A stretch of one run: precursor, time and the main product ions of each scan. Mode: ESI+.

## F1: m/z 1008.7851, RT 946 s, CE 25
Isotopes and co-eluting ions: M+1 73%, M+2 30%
# mass/charge|height
291.2311|100.0
655.4924|27.1
347.2570|18.6
963.7250|12.4
923.7254|5.5
165.1273|3.7
1008.7780|2.9
329.2468|2.9
146.9815|2.8
235.1693|2.4

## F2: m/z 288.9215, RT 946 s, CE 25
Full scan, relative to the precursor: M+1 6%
# mass/charge|height
90.9770|100.0
220.9341|58.1

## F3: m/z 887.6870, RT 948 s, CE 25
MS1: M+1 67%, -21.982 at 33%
# mass/charge|height
887.6857|100.0
184.0729|1.7
219.0625|1.4
872.6624|1.0

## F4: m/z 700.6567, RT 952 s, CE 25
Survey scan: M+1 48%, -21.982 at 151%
# mass/charge|height
700.6559|100.0

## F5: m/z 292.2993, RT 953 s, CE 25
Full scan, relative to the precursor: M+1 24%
# mass/charge|height
292.2990|100.0
82.0657|0.9

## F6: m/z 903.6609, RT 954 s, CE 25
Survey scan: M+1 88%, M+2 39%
# mass/charge|height
184.0729|100.0
185.0763|31.1
888.6256|20.9
186.0772|17.3
86.0966|6.4
604.5385|5.0
213.8195|4.4
835.6575|3.8
652.6041|3.2
213.7992|2.9

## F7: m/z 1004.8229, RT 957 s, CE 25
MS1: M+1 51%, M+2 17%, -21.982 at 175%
# mass/charge|height
184.0729|100.0
1004.8223|11.3
821.7528|6.6
86.0967|4.2

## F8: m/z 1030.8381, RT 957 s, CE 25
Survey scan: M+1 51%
# mass/charge|height
184.0728|100.0
1030.8372|8.9
86.0967|3.7

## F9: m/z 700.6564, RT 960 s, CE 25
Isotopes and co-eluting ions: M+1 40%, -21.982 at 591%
# mass/charge|height
700.6562|100.0
184.0730|2.6
282.2794|1.1
264.2671|0.6

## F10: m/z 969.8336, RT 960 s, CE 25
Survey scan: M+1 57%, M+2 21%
# mass/charge|height
184.0728|100.0
86.0968|3.6
124.9998|2.2

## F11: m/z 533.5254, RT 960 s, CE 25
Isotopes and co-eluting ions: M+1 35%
# mass/charge|height
533.5251|100.0

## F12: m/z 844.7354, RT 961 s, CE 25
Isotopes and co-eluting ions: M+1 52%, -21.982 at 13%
# mass/charge|height
184.0729|100.0
185.0765|5.3
86.0967|3.5

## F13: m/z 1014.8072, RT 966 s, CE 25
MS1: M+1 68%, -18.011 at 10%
# mass/charge|height
184.0729|100.0
1014.8086|10.4
86.0968|4.0

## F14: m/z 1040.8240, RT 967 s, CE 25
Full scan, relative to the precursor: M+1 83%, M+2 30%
# mass/charge|height
184.0729|100.0
1040.8230|11.5
86.0968|4.1

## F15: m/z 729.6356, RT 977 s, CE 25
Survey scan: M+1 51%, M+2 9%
# mass/charge|height
729.6347|100.0
313.2733|1.2
184.0727|1.2
473.3955|0.6
417.3702|0.5
335.2559|0.5

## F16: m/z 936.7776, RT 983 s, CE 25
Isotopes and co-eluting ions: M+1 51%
# mass/charge|height
611.0051|100.0
643.8303|94.9
239.8475|84.8
88.9026|77.4

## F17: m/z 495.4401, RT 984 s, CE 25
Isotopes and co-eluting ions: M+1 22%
# mass/charge|height
495.4378|100.0
197.0804|36.2
95.0858|26.0
109.1012|20.3
85.1015|14.1
211.2051|13.1
81.0703|13.1
123.1168|9.8
83.0859|8.6
183.1740|8.5

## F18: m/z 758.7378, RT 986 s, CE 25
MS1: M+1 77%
# mass/charge|height
184.0729|100.0
264.2679|99.7
502.4973|25.9
758.7341|12.0
280.2630|6.2
236.2365|4.3
86.0967|2.9

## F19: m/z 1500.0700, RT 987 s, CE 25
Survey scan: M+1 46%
# mass/charge|height
601.5176|100.0
602.5211|83.3
274.9685|21.1
603.5322|12.1
95.0858|11.4
81.0703|10.0
575.5020|7.3
109.1013|7.0
265.2521|6.9
599.5021|6.8

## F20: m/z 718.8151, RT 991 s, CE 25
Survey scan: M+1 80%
# mass/charge|height
718.8145|100.0
184.0729|96.7
577.5175|4.1
306.3142|3.1
86.0967|2.7
320.3298|2.3
185.0764|2.0
700.6962|1.9

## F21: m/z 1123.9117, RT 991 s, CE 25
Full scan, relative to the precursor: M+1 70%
# mass/charge|height
184.0728|100.0
86.0967|4.1
124.9999|2.2

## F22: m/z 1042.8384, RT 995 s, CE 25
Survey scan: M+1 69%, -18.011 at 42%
# mass/charge|height
184.0729|100.0
1042.8401|12.5
86.0968|4.1

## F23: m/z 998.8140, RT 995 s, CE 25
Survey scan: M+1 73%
# mass/charge|height
184.0729|100.0
185.0766|9.6
86.0967|3.9
124.9996|2.3

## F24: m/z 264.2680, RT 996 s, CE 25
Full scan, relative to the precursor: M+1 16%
# mass/charge|height
264.2678|100.0
82.0655|1.2

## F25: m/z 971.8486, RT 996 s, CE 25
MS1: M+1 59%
# mass/charge|height
184.0728|100.0
86.0967|3.9
626.5215|3.0
185.0765|2.6
124.9997|2.1

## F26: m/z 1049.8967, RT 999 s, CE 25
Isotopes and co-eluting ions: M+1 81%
# mass/charge|height
184.0728|100.0
86.0967|4.1
124.9997|2.1

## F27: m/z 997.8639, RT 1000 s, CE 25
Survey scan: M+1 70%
# mass/charge|height
184.0728|100.0
86.0968|4.0
124.9998|2.1

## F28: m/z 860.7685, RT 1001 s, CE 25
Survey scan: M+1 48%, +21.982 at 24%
# mass/charge|height
184.0730|100.0
214.0590|10.7
632.5971|6.6
256.9582|5.0
301.8452|4.6
734.4108|3.9
362.7617|3.6
99.0700|3.4

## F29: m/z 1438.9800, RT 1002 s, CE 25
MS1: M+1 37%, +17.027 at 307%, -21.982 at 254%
# mass/charge|height
274.9685|100.0
575.5020|22.9
590.5212|21.7
576.5051|21.2
589.5177|21.1
849.4636|13.0
850.4675|12.5
864.4808|12.5
863.4781|11.4
1438.9733|10.5

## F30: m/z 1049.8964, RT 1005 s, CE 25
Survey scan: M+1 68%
# mass/charge|height
184.0728|100.0
86.0968|4.4
124.9998|2.1

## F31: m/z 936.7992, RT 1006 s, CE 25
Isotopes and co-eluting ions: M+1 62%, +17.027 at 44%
# mass/charge|height
95.0857|100.0
184.0725|93.5
81.0703|66.7
93.0701|59.6
97.1015|59.1
121.1009|58.9
109.1009|56.8
123.1169|56.6
577.5132|54.6
83.0858|54.2

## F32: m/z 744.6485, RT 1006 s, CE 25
# mass/charge|height
184.0729|100.0
603.5336|4.5
86.0967|2.9

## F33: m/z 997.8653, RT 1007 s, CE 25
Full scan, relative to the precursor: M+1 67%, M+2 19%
# mass/charge|height
184.0729|100.0
86.0968|4.3

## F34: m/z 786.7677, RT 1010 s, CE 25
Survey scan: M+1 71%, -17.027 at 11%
# mass/charge|height
184.0729|100.0
264.2679|82.2
502.4972|18.5
786.7668|8.3
280.2629|5.1
86.0968|3.4
530.5282|3.3

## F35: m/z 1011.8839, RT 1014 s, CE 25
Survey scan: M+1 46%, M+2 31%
# mass/charge|height
184.0728|100.0
86.0968|3.8
124.9998|2.1

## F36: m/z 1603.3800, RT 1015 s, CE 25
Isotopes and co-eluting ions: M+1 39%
# mass/charge|height
826.6950|100.0
825.6924|97.5
799.6769|63.7
800.6797|63.2
852.7113|12.8
851.7087|10.8
543.4359|7.7
571.4696|7.1
521.4545|5.5
549.4862|5.2

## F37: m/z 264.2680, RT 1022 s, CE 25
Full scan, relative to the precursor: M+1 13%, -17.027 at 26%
# mass/charge|height
264.2679|100.0
82.0655|1.3

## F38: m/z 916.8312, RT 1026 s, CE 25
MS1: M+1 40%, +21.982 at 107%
# mass/charge|height
184.0730|100.0
88.1124|45.1
264.2676|12.3
660.4908|4.7
634.4760|4.7
634.5936|4.4
659.4893|4.3
95.0853|3.9
577.5065|3.9
262.2523|3.4

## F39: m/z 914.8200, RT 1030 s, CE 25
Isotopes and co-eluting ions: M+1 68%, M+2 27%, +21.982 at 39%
# mass/charge|height
184.0735|100.0
615.5273|88.9
95.0860|61.4
81.0702|57.7
121.1011|43.7
189.8362|36.3
83.0863|31.8
339.2875|30.5
614.5229|29.7
170.0526|27.3

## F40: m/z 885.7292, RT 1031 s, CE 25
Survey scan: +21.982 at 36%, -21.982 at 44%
# mass/charge|height
885.7284|100.0
631.5046|1.6
351.2296|1.5
85.1016|1.4
535.5084|1.4
557.4898|1.3
264.2675|1.0
262.2519|0.6
97.1014|0.6
81.0705|0.6

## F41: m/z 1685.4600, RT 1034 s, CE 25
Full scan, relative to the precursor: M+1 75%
# mass/charge|height
854.7266|100.0
853.7231|98.8
880.7422|40.3
879.7391|37.5
827.7077|19.2
828.7112|17.4
571.4688|8.8
597.4841|7.1
549.4861|5.9
572.4716|4.9

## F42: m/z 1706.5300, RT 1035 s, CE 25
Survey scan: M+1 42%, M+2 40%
# mass/charge|height
575.5021|100.0
576.5054|50.8
603.5333|47.1
549.4868|43.4
604.5366|27.0
550.4902|22.2
577.5176|19.3
578.5222|9.7
265.2519|8.6
95.0858|6.9

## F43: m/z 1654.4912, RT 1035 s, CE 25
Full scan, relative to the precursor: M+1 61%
# mass/charge|height
549.4866|100.0
550.4899|52.9
577.5176|47.5
575.5023|36.7
523.4713|28.5
578.5212|26.6
603.5336|19.9
576.5053|18.6
524.4750|14.1
604.5361|11.2

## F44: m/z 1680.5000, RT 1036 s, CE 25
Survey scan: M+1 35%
# mass/charge|height
549.4866|100.0
575.5021|80.6
550.4899|48.4
577.5175|45.6
576.5053|42.9
603.5334|39.1
578.5215|24.3
604.5369|23.2
523.4706|10.1
265.2519|9.1

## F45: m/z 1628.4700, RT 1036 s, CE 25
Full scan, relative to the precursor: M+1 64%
# mass/charge|height
549.4866|100.0
523.4711|62.8
577.5178|51.7
550.4900|51.1
578.5211|31.2
524.4747|28.9
551.5018|25.4
575.5015|13.4
552.5050|12.3
576.5056|8.5

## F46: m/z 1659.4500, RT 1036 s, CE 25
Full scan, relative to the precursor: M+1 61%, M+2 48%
# mass/charge|height
854.7267|100.0
853.7233|95.6
827.7078|64.7
828.7111|63.5
880.7423|12.8
571.4688|11.9
879.7393|11.2
549.4872|7.2
572.4711|5.6
599.5001|5.6

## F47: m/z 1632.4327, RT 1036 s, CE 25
# mass/charge|height
827.7078|100.0
853.7233|45.6
801.6923|15.6
571.4689|7.2
549.4870|4.5
545.4543|4.0
599.4997|3.9
523.4709|3.0
577.5194|2.7

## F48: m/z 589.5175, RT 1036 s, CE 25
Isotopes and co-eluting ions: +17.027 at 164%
# mass/charge|height
589.5125|100.0
95.0858|21.1
81.0703|17.7
83.0859|15.8
97.1014|14.0
121.1011|13.3
135.1166|12.8
109.1013|12.6
265.2521|7.3
251.2363|7.2

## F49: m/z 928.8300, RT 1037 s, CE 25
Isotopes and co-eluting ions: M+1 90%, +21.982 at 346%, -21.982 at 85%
# mass/charge|height
629.5394|100.0
81.0700|83.2
628.5349|75.3
95.0857|65.8
631.5615|64.6
604.5397|49.8
121.1007|47.1
603.5257|46.4
184.0724|41.6
123.1170|39.7

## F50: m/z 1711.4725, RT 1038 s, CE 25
# mass/charge|height
880.7421|100.0
879.7388|97.3
853.7231|71.0
854.7264|66.7
906.7581|12.5
597.4842|12.5
905.7545|10.5
598.4872|6.9
575.5018|6.9
625.5148|5.3

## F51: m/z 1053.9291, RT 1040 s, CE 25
# mass/charge|height
184.0728|100.0
86.0968|4.2
124.9997|2.3

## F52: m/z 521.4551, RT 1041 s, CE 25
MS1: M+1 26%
# mass/charge|height
521.4537|100.0
95.0858|23.3
109.1013|16.8
81.0703|16.2
83.0859|14.1
97.1014|11.9
121.1011|11.9
85.1015|10.0
135.1167|9.9
123.1168|9.5

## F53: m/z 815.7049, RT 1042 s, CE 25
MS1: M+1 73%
# mass/charge|height
815.7078|100.0
184.0729|37.1
559.4683|9.0
537.4865|7.7
573.4857|3.0
545.4518|2.7
551.5026|2.6
523.4708|2.4
587.5020|2.3
565.5159|2.2

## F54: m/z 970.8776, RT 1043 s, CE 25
# mass/charge|height
88.1124|100.0
184.0730|13.9
687.5320|6.4
264.2682|3.1
699.5364|2.7
688.5284|2.6
95.0857|2.5
81.0703|2.4
102.1278|2.3

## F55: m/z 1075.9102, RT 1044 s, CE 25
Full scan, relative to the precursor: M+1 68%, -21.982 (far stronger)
# mass/charge|height
892.8430|100.0
732.5646|34.1
1075.9097|30.5
86.0968|13.0
1016.8353|10.7
791.6375|8.4
760.5959|7.6
608.5726|7.3
146.9815|4.7
184.0730|3.4

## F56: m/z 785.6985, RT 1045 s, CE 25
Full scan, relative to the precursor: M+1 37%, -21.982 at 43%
# mass/charge|height
785.6968|100.0
184.0730|6.9
421.2000|1.4
85.1016|0.9
477.2631|0.8
535.5068|0.8
509.4901|0.8
557.4850|0.5

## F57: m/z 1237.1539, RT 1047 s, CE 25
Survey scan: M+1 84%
# mass/charge|height
369.3507|100.0
161.1320|6.5
147.1165|5.6
135.1167|4.7
243.2102|4.0
175.1476|3.1
149.1324|2.8
259.2418|2.5
189.1637|2.5
233.2261|2.4

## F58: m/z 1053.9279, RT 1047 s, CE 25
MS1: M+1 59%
# mass/charge|height
184.0729|100.0
86.0968|4.1
124.9998|2.3

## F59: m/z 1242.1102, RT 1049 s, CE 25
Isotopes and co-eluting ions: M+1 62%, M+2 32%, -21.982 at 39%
# mass/charge|height
645.5562|100.0
277.2132|21.7
619.5408|9.4
369.3513|3.2
251.1974|2.8

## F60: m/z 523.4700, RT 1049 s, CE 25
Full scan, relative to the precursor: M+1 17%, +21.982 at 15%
# mass/charge|height
523.4692|100.0
95.0858|24.2
85.1015|18.5
109.1013|15.3
81.0703|12.2
211.2052|11.9
97.1014|9.1
83.0859|9.0
123.1168|9.0
239.2365|8.7

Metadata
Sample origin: Homo sapiens
MS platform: ABI Sciex 6600 TripleTOF
Material: Cultured cells
Genotype: circLARP2 knockout
Strain: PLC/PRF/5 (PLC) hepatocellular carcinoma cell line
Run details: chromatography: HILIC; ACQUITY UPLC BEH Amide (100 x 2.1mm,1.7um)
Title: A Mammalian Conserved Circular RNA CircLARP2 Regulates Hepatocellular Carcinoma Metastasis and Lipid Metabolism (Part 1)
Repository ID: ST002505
